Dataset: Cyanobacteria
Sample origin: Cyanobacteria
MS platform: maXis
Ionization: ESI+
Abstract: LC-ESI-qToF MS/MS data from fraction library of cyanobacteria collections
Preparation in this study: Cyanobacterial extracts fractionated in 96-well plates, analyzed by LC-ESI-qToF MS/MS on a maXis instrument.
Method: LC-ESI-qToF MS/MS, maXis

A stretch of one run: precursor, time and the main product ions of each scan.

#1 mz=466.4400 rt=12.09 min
128.0753 47
151.0484 46
265.8062 58
275.9998 52
300.7913 49
432.9683 50
463.0060 55
463.1095 61
463.5074 100
464.0222 62

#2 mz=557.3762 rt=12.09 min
150.0378 47
150.8455 30
374.0517 32
375.0553 32
516.2080 49
554.1385 100
554.5495 29
554.9849 55
555.1353 73
555.5266 31

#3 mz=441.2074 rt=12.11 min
172.0143 53
274.9507 44
304.9820 42
314.9662 67
370.9523 100
437.9801 85
438.0743 49
438.2576 43
438.9877 73
439.2411 46

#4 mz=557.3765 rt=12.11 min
374.0503 39
491.1580 15
541.8217 16
554.0478 47
554.1326 100
554.6360 17
554.9848 14
555.0536 17
555.1300 99
555.5543 17

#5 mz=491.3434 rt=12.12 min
134.9985 44
227.8201 42
270.1528 100
352.6924 96
453.0930 44
454.1311 44
466.0021 44
488.0351 73
488.5284 94
489.1406 67

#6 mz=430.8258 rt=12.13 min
158.8693 21
204.0445 8
226.8150 100
227.8131 16
374.0391 11
396.9945 8
427.9917 10
428.9804 10
429.0152 11
429.0592 10

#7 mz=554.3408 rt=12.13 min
226.8171 38
301.0248 23
326.0716 61
327.0688 28
374.0414 100
550.2934 22
551.0203 92
551.2938 40
552.0255 78
552.2737 43

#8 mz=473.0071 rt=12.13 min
115.9832 25
129.9157 10
172.0135 22
269.8339 11
292.9866 11
402.1762 13
470.0486 14
470.8240 100
471.0353 18
473.0122 11

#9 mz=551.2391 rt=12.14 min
254.1301 38
277.8036 28
282.1457 24
326.0716 37
374.0411 100
375.0455 35
381.9386 27
476.9698 25
480.9766 40
549.0510 31

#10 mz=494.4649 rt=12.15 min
158.8659 3
226.8141 17
270.1505 9
454.1087 4
491.1449 100
492.0023 3
492.1463 83

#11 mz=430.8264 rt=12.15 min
158.8669 20
226.8120 100
227.8133 6
259.8833 6
264.9170 5
294.7616 6
399.0201 6
428.0297 7
428.0879 6
429.0529 13

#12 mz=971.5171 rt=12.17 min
226.8807 15
429.1665 100
430.1697 22
529.1857 16
530.1876 11
630.2104 9
689.0577 11
702.6461 12
967.2546 9
968.2629 10

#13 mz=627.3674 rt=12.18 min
226.8817 16
349.0921 100
420.7564 11
520.4252 19
521.4174 13
557.3187 17
624.4722 10
625.1370 10
625.1891 10
625.4766 12

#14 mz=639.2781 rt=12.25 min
107.9081 50
132.9278 49
226.8188 100
232.8450 46
283.0961 79
283.1662 61
290.8369 46
362.7177 65
506.8529 60
637.0330 93

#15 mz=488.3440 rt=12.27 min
216.8623 28
226.8858 23
401.2926 26
419.1464 21
433.3236 24
485.1545 55
485.2445 33
485.6541 100
486.1459 30
486.2972 21

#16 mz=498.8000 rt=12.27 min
158.9170 18
226.8871 74
243.2204 9
294.8536 9
362.8234 26
363.8282 8
456.1946 10
495.4270 100
496.4310 28
497.1367 9

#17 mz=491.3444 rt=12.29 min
226.8848 4
488.3021 100
489.3049 46

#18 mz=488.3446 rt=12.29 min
136.0922 33
236.1770 35
282.8674 38
367.0514 36
434.3204 38
451.3140 71
483.3270 35
485.1541 100
485.6513 81
486.1540 54

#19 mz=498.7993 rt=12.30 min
158.9177 19
226.8855 89
362.8195 12
374.1606 8
430.7910 11
455.1738 9
495.4241 100
495.5117 9
496.1882 20
496.4263 58

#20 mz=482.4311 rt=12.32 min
232.0305 25
256.1938 28
266.1033 25
276.8096 29
371.0802 24
441.1695 100
443.1034 28
446.1536 26
478.9799 26
480.3995 51

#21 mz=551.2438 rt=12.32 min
158.9197 69
186.0325 51
254.2080 73
282.2313 81
298.2562 59
464.3880 55
481.1156 100
548.1931 70
548.4208 69
549.3143 69

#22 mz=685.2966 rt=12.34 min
150.1284 11
226.9504 24
362.9349 8
379.9158 8
412.0401 7
430.8997 10
682.4895 8
682.6235 9
683.4323 100
683.6401 21

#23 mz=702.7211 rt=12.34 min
158.9635 46
159.1208 12
226.9512 100
294.9293 12
362.9247 32
430.9143 52
431.9175 21
498.8978 21
561.0825 12
699.5134 12

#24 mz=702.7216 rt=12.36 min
90.9744 17
158.9645 35
226.9503 100
362.9261 31
430.9122 82
431.9110 26
453.3353 17
498.9008 25
566.8879 25
700.5822 17

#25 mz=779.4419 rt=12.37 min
199.0584 60
225.1592 17
226.9506 72
362.9308 23
365.1374 17
388.8492 18
565.4046 100
566.4087 59
775.9026 19
777.5677 39

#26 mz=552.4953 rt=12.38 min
133.0817 11
158.9624 22
240.2723 11
254.2818 22
265.9597 14
271.1678 10
282.3164 15
520.3168 11
549.4636 13
550.6261 100

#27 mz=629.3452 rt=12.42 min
223.1078 53
226.9511 100
362.9331 62
430.9051 54
457.3232 72
474.3207 63
563.4599 97
586.4312 64
627.3721 88
627.5106 76

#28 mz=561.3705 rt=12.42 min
130.1568 53
268.3063 55
270.2787 55
462.2282 54
515.2753 67
558.5098 63
559.2923 70
559.3765 61
559.5079 100
559.5503 56

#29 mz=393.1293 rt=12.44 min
149.0199 42
150.1297 43
226.9494 97
325.0658 40
366.1421 41
390.2161 42
390.2581 100
391.1384 40
391.1884 43
391.2682 92

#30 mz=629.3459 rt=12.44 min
158.9638 67
226.9514 72
265.9610 55
288.9271 56
391.9181 67
430.9194 100
524.6135 59
561.4883 94
580.3281 60
627.5089 67

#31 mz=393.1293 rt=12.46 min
158.9655 36
223.0863 41
265.9604 36
322.2010 36
346.2451 41
349.0279 36
351.1875 35
390.2564 57
391.1905 37
391.2636 100

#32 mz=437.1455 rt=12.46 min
151.1283 27
167.0057 27
217.1021 31
285.3049 25
300.9775 69
371.1616 35
371.2131 29
423.3632 23
434.2859 59
435.2892 100

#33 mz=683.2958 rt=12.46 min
107.9637 79
121.9872 90
150.1293 76
246.1259 81
307.2020 81
447.8981 87
613.3457 100
679.8029 78
681.3805 100
681.5006 87

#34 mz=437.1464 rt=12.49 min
135.0032 26
176.0746 25
357.1438 32
371.1562 37
372.1928 26
374.2627 28
376.2731 24
434.2872 78
435.2283 40
435.2951 100

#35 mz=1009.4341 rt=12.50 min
158.9663 17
165.1050 12
226.9509 51
362.9271 22
430.9709 12
466.5275 17
535.2656 100
536.2689 30
767.3856 15
877.8456 18

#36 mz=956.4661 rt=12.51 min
226.9041 33
429.2073 35
513.2482 16
522.4876 30
531.1277 29
591.1383 100
592.1432 52
869.3795 52
870.3767 42
953.4789 17

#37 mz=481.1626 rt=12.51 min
211.0492 9
226.9047 12
227.2086 12
243.0697 10
243.8975 10
286.2558 9
441.2044 18
478.4233 15
479.1651 11
481.1637 100
